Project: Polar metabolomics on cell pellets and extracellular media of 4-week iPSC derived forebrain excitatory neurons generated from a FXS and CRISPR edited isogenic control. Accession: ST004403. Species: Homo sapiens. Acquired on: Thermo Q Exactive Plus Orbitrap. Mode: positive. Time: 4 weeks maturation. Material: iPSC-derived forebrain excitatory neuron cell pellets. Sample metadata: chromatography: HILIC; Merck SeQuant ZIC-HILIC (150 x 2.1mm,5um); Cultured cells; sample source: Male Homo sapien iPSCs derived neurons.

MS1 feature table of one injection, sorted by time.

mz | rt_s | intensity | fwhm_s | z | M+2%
183.102 | 871 | 4.4e4 | 39 | - | -
365.207 | 871 | 3.4e4 | 13 | - | -
164.070 | 871 | 3.4e4 | 25 | - | -
114.105 | 873 | 4.7e4 | 38 | - | -
140.021 | 873 | 3.5e4 | 19 | - | -
227.164 | 873 | 2.9e4 | 16 | - | -
134.072 | 874 | 3.7e4 | 28 | - | -
241.179 | 874 | 3.7e4 | 7 | - | -
188.092 | 874 | 3.5e4 | 35 | - | -
187.144 | 876 | 4.3e4 | 52 | - | -
164.107 | 876 | 4.3e4 | 57 | - | -
159.157 | 876 | 3.6e4 | 12 | - | -
167.093 | 878 | 3.4e4 | 7 | - | -
222.149 | 880 | 4.1e4 | 41 | - | -
126.078 | 880 | 3.8e4 | 20 | - | -
123.067 | 880 | 3.4e4 | 22 | - | -
125.038 | 881 | 2.5e5 | 336 | - | -
244.098 | 881 | 1.7e5 | 151 | 1 | -
195.974 | 881 | 5.9e4 | 138 | - | -
180.138 | 881 | 4.4e4 | 12 | - | -
71.069 | 881 | 3.6e4 | 15 | - | -
103.132 | 881 | 3.3e4 | 16 | - | -
186.222 | 881 | 3.0e4 | 13 | - | -
111.075 | 881 | 2.9e4 | 9 | - | -
202.918 | 883 | 5.6e4 | 175 | - | -
194.154 | 883 | 4.7e4 | 121 | - | -
209.190 | 883 | 4.1e4 | 36 | - | -
145.170 | 883 | 3.7e4 | 19 | - | -
221.023 | 883 | 3.5e4 | 32 | - | -
87.100 | 883 | 3.5e4 | 25 | - | -
122.060 | 883 | 3.4e4 | 15 | - | -
260.072 | 884 | 7.8e4 | 98 | - | -
200.237 | 884 | 4.9e4 | 61 | - | -
197.092 | 884 | 4.5e4 | 38 | - | -
124.004 | 884 | 3.5e4 | 19 | - | -
112.062 | 884 | 3.0e4 | 16 | - | -
195.138 | 886 | 4.7e4 | 73 | - | -
185.165 | 886 | 4.5e4 | 63 | - | -
429.278 | 886 | 4.4e4 | 119 | - | -
193.122 | 886 | 4.3e4 | 31 | - | -
